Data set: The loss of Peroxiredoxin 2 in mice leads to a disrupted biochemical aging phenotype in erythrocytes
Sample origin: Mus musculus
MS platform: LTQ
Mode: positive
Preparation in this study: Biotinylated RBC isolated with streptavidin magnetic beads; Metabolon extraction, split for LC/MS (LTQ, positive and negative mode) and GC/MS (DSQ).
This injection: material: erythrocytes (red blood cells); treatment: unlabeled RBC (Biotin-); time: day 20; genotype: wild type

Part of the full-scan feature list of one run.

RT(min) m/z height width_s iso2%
5.17 542.3 8.9e4 2 -
5.17 700.7 8.2e4 2 -
5.17 468.3 7.9e4 2 -
5.17 702.2 7.1e4 6 -
5.17 762.3 2.8e5 2 25
5.17 794.2 6.6e4 3 19
5.19 354.2 1.4e7 2 3
5.19 359.3 4.1e6 2 4
5.19 336.8 5.8e5 2 -
5.19 175.0 6.8e4 2 -
5.19 384.2 2.9e5 2 -
5.19 389.3 1.5e5 2 -
5.19 732.4 1.1e5 2 16
5.19 378.1 1.0e5 2 -
5.19 472.3 6.8e4 2 -
5.19 390.4 6.6e4 2 -
5.20 324.4 2.2e7 1 3
5.20 323.6 3.5e6 3 -
5.20 346.3 2.7e6 1 3
5.20 647.0 2.3e6 1 6
5.20 669.2 1.5e6 1 11
5.20 668.2 3.3e5 2 -
5.20 345.3 2.3e5 2 -
5.20 322.4 2.1e5 2 -
5.20 377.2 1.9e5 2 -
5.20 375.3 1.1e5 3 -
5.20 376.4 1.0e5 2 -
5.20 763.9 8.3e4 1 -
5.20 836.3 7.8e4 3 -
5.20 383.0 1.8e5 2 -
5.20 645.1 6.9e4 1 -
5.20 321.3 6.8e4 2 -
5.21 746.3 1.2e6 2 14
5.21 777.8 1.6e5 2 -
5.21 768.4 1.5e5 2 24
5.21 778.5 1.2e5 3 15
5.21 739.9 7.0e4 2 -
5.21 213.2 6.8e4 6 -
5.23 426.2 7.7e4 3 -
5.24 760.3 1.1e5 2 -
5.24 260.0 3.3e5 2 -
5.24 367.3 1.4e5 2 -
5.24 297.2 1.2e5 2 -
5.24 243.2 1.2e5 2 -
5.24 660.3 7.0e4 2 -
5.24 258.2 6.6e4 2 -
5.25 394.4 9.5e4 2 -
5.25 292.0 7.6e4 2 -
5.25 365.4 6.3e4 2 -
5.26 435.6 3.4e5 4 -
5.26 445.3 8.1e4 6 -
5.26 546.2 6.7e4 2 -
5.26 858.3 1.1e5 3 -
5.26 774.4 1.1e5 2 -
5.26 862.9 1.0e5 4 -
5.26 434.2 1.0e5 5 -
5.26 272.1 6.4e4 3 -
5.27 441.3 3.2e5 6 -
5.27 853.6 2.0e5 4 -
5.27 423.1 1.5e5 4 -
5.28 329.9 7.3e5 2 -
5.28 859.0 4.3e5 4 18
5.28 313.1 2.0e5 2 -
5.28 322.3 1.9e5 2 -
5.28 329.1 1.8e5 2 -
5.28 335.2 1.7e5 2 -
5.28 752.8 1.6e5 1 14
5.28 372.0 1.2e5 2 -
5.28 746.9 1.2e5 2 -
5.28 419.0 1.1e6 5 -
5.28 852.1 9.8e4 2 -
5.28 436.7 8.6e4 4 -
5.28 411.4 8.6e4 7 -
5.28 747.5 6.9e4 2 -
5.29 435.0 2.8e5 2 -
5.29 477.9 2.3e5 5 -
5.29 852.8 1.4e5 4 -
5.29 854.5 1.3e5 4 -
5.29 412.1 6.8e4 18 -
5.29 290.1 6.3e4 3 -
5.30 279.0 7.1e5 1 -
5.30 301.2 1.5e5 2 -
5.30 337.9 1.4e5 1 -
5.30 386.2 8.2e4 3 -
5.30 450.0 7.5e4 6 -
5.30 295.9 6.7e4 4 -
5.30 835.3 6.5e4 6 -
5.30 718.9 6.4e4 2 -
5.30 376.1 1.5e5 3 -
5.30 476.2 7.0e4 4 -
5.31 274.1 4.8e5 2 -
5.31 399.2 2.0e5 2 -
5.31 257.2 1.9e5 2 -
5.31 311.3 1.5e5 2 -
5.31 421.1 1.0e5 4 -
5.31 305.9 1.0e5 1 -
5.32 273.4 1.4e5 3 -
5.33 394.5 1.2e5 8 -
5.35 400.1 4.1e5 2 -
5.35 290.0 2.0e5 2 -
5.35 401.3 2.0e5 4 20
5.35 405.3 1.0e5 2 -
5.35 381.3 8.5e4 3 -
5.35 292.1 7.1e4 2 -
5.36 396.1 6.5e5 3 -
5.36 550.6 1.8e5 1 -
5.36 300.1 7.1e4 7 -
5.37 102.2 3.0e5 21 -
5.37 790.5 1.2e5 7 -
5.37 742.5 1.1e5 8 -
5.37 344.2 9.0e4 3 -
5.37 382.2 8.2e4 3 -
5.37 385.3 7.2e4 3 -
5.37 785.4 6.7e4 2 -
5.38 304.2 2.2e5 2 -
5.38 380.0 2.1e5 2 -
5.38 288.1 8.8e4 2 -
5.38 302.2 8.5e4 2 -
5.38 520.1 2.6e5 2 -
5.38 303.4 9.0e4 2 -
5.39 768.5 2.6e5 7 19
5.39 720.5 9.4e4 6 -
5.40 214.3 1.9e5 1 -
5.40 348.1 8.2e4 2 -
5.42 472.1 4.5e5 2 6
5.42 380.2 1.3e5 2 -
5.42 477.4 1.1e5 2 -
5.42 526.2 1.2e6 2 -
5.42 548.3 1.7e5 2 -
5.42 772.5 1.1e5 6 -
5.42 444.2 1.1e5 2 -
5.42 410.2 6.7e4 7 -
5.43 811.5 1.3e5 10 -
5.43 568.4 6.6e4 2 -
5.44 502.1 2.3e6 2 6
5.44 544.3 3.5e5 1 -
5.44 524.3 3.5e5 2 -
5.44 470.1 2.4e5 1 -
5.44 812.5 1.2e5 7 -
5.44 566.3 9.3e4 1 -
5.44 752.3 7.8e4 7 -
5.44 438.3 7.6e4 2 -
5.44 520.3 3.9e5 2 8
5.44 456.1 6.9e4 3 -
5.45 478.1 1.7e5 2 26
5.45 542.3 1.2e5 2 -
5.46 426.1 3.3e5 6 -
5.46 678.3 1.2e5 2 -
5.46 722.5 9.2e4 3 28
5.46 411.3 9.0e4 17 -
5.46 766.4 8.7e4 2 -
5.46 414.2 8.3e5 2 5
5.46 634.3 2.1e5 2 18
5.46 425.4 1.3e5 3 -
5.46 318.1 1.2e5 3 -
5.46 424.2 7.1e4 3 -
5.46 379.2 6.4e4 2 -
5.47 458.2 6.3e5 2 9
5.47 528.1 3.0e5 2 22
5.47 546.3 2.6e5 2 -
5.47 463.4 2.4e5 2 -
5.47 590.3 2.3e5 2 15
5.47 382.2 1.7e5 2 -
5.47 413.5 1.4e5 3 -
5.47 507.5 1.3e5 3 -
5.47 551.4 9.4e4 2 -
5.47 419.2 3.8e5 3 -
5.47 370.2 2.0e5 2 -
5.47 375.3 7.9e4 2 -
5.48 307.1 1.4e6 2 4
5.48 470.1 4.8e5 2 -
5.48 329.2 3.6e5 2 -
5.48 365.9 2.9e5 2 -
5.48 323.4 2.3e5 2 -
5.48 475.3 7.4e4 2 -
5.48 322.2 6.7e4 3 -
5.48 365.3 6.4e4 4 -
5.49 794.5 2.9e5 6 20
5.49 828.5 1.6e5 2 -
5.49 830.5 1.1e5 2 -
5.50 450.1 9.1e4 3 -
5.50 302.1 7.3e4 2 -
5.50 500.2 6.6e4 2 -
5.51 427.4 1.6e5 2 -
5.51 428.2 6.3e5 2 9
5.51 496.3 5.4e5 2 -
5.51 454.1 2.7e5 2 -
5.51 420.2 1.7e5 2 -
5.51 518.3 1.7e5 2 -
5.51 472.3 7.3e4 2 -
5.52 433.3 1.2e5 3 -
5.53 362.0 3.9e5 3 -
5.53 746.5 1.1e5 8 -
5.53 522.3 2.0e5 2 -
5.53 345.1 1.4e5 3 -
5.53 367.2 1.0e5 6 -
5.53 361.4 9.5e4 4 -
5.54 530.2 9.0e5 2 8
5.54 480.2 3.9e5 2 9
5.54 544.3 2.5e5 2 -
